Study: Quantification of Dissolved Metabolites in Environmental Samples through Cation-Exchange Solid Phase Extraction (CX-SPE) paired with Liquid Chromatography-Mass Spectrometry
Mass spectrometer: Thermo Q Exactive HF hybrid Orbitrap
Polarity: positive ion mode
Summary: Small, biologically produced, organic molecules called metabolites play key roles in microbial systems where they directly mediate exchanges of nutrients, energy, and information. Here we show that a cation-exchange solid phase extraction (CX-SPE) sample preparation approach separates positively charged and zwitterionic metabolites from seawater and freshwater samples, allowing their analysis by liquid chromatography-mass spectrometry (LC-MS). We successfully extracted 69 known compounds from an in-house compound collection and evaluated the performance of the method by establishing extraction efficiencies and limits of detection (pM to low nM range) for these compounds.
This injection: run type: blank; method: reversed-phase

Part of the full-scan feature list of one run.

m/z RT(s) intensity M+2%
158.027 560 1.2e6 -
164.067 562 8.7e5 -
253.123 563 1.6e6 -
116.977 563 6.9e5 -
241.173 565 6.6e5 -
479.216 569 1.1e6 5
201.034 570 6.4e5 -
104.031 570 8.6e5 -
158.027 572 1.2e6 -
201.034 574 7.1e5 -
460.270 575 4.6e6 4
432.239 575 4.2e6 4
415.212 575 4.1e6 4
158.027 575 1.2e6 -
158.027 576 1.1e6 -
158.027 580 1.2e6 -
116.976 582 6.6e5 -
158.027 583 1.3e6 -
149.060 584 6.4e5 -
465.201 584 8.7e5 -
158.027 586 1.2e6 -
352.306 586 7.1e5 -
317.211 587 1.1e6 -
396.332 587 8.7e5 -
493.232 594 6.8e5 -
158.027 595 1.2e6 -
200.027 596 6.4e5 -
317.212 598 8.6e5 -
201.034 600 6.9e5 -
315.196 601 3.4e6 3
104.031 603 9.0e5 -
158.027 605 1.1e6 -
201.034 605 6.4e5 -
116.977 606 7.0e5 -
479.216 607 9.8e5 5
302.306 608 1.3e6 -
158.027 609 1.1e6 -
116.977 609 6.3e5 -
172.038 609 2.8e6 -
158.027 616 1.1e6 -
297.059 618 2.0e6 19
116.053 618 1.2e6 5
158.027 621 1.1e6 -
201.034 627 7.0e5 -
141.001 627 8.5e5 -
118.065 628 7.2e6 -
158.027 628 1.5e6 -
116.977 628 7.0e5 -
235.170 629 7.7e5 -
493.232 629 7.0e5 -
116.977 634 6.5e5 -
405.054 635 1.0e6 -
158.027 636 1.3e6 -
163.075 639 8.6e5 -
405.054 644 9.9e5 34
302.154 646 1.4e6 -
158.027 648 1.0e6 -
132.004 654 9.7e5 -
482.406 656 7.4e5 -
149.023 656 2.1e6 -
91.055 656 1.1e6 -
313.144 657 3.7e6 2
358.202 657 1.6e6 -
438.380 657 8.8e5 -
394.353 658 7.0e5 -
451.218 662 7.0e5 -
453.234 662 4.5e6 4
412.207 662 1.3e6 -
252.139 662 7.3e5 -
306.291 669 7.6e5 -
158.027 670 1.2e6 -
104.031 677 8.6e5 -
306.291 679 1.6e6 -
199.030 679 8.6e7 -
381.233 679 7.1e5 -
102.034 680 3.3e7 -
102.536 680 3.2e6 -
208.040 682 3.6e6 -
111.040 682 3.3e6 -
272.998 683 9.5e5 -
180.045 687 2.7e6 -
455.249 687 1.2e6 4
201.034 694 6.7e5 -
139.018 697 1.3e7 -
173.030 700 1.0e7 -
158.027 702 1.2e6 -
110.020 703 4.7e6 -
104.031 705 8.6e5 -
158.027 713 1.1e6 -
420.332 713 1.6e6 -
425.288 713 1.1e6 -
158.027 715 1.1e6 -
94.046 716 1.0e6 -
409.265 720 7.6e6 2
368.238 720 1.9e6 -
223.160 720 1.7e6 -
381.270 720 6.9e5 -
383.265 720 8.8e5 -
158.027 725 1.1e6 -
429.280 727 6.5e5 -
435.280 732 1.3e6 -
382.311 736 2.7e6 4
406.217 736 1.7e6 5
284.295 739 1.8e6 -
104.031 740 8.3e5 -
127.045 750 2.3e6 -
310.311 752 2.7e6 -
158.027 753 1.3e6 -
147.031 754 6.7e5 -
437.296 755 6.4e6 3
237.175 755 1.7e6 -
396.269 755 1.3e6 -
411.297 755 9.6e5 -
141.001 755 7.6e5 -
124.087 759 7.0e5 -
111.021 760 6.7e5 -
338.342 764 8.2e5 -
111.021 771 6.3e5 -
111.021 773 6.6e5 -
312.326 775 9.2e5 -
104.031 776 8.1e5 -
338.342 777 2.1e6 -
111.021 778 7.0e5 -
122.547 778 2.0e7 -
123.049 783 2.1e6 -
338.342 785 4.5e7 3
250.188 785 1.2e6 -
391.285 785 3.1e6 4
149.023 785 1.2e6 -
436.343 785 7.1e5 -
229.675 785 6.4e5 -
124.087 787 8.3e5 -
111.021 789 6.9e5 -
364.358 790 1.3e6 3
111.021 797 7.6e5 -
111.021 803 6.8e5 -
111.021 806 7.1e5 -
366.374 807 7.9e5 -
111.021 810 7.3e5 -
366.374 814 7.7e5 -
111.021 816 7.8e5 -
102.014 825 1.0e6 -
111.021 825 8.2e5 -
531.409 832 8.3e5 7
111.021 836 8.6e5 -
92.037 836 8.5e5 -
536.166 855 1.2e6 25
111.021 857 9.0e5 -
111.021 860 8.7e5 -
537.536 864 1.2e6 7
111.021 869 9.5e5 -
111.021 875 9.6e5 -
532.440 876 6.9e6 6
515.414 876 3.4e6 5
537.396 876 2.7e6 6
560.472 876 2.3e6 5
614.519 876 6.4e5 8
512.505 877 1.0e6 6
131.534 881 7.0e5 -
610.185 883 8.8e5 28
111.021 884 9.8e5 -
565.568 886 1.1e6 9
680.481 892 1.0e6 13
708.512 892 6.8e5 12
663.455 892 1.3e6 9
100.113 908 4.5e6 -
540.536 912 8.9e5 7
144.982 1005 7.3e5 -
171.149 1037 1.1e6 -
225.196 1075 2.5e6 1
114.092 1078 7.9e5 -
111.092 1078 3.0e7 -
97.077 1078 8.5e6 -
151.098 1078 5.1e6 -
113.108 1078 2.8e6 -
138.103 1078 2.6e6 -
150.103 1078 2.6e6 -
165.114 1078 2.6e6 -
110.020 1078 1.3e6 -
125.108 1078 1.1e6 -
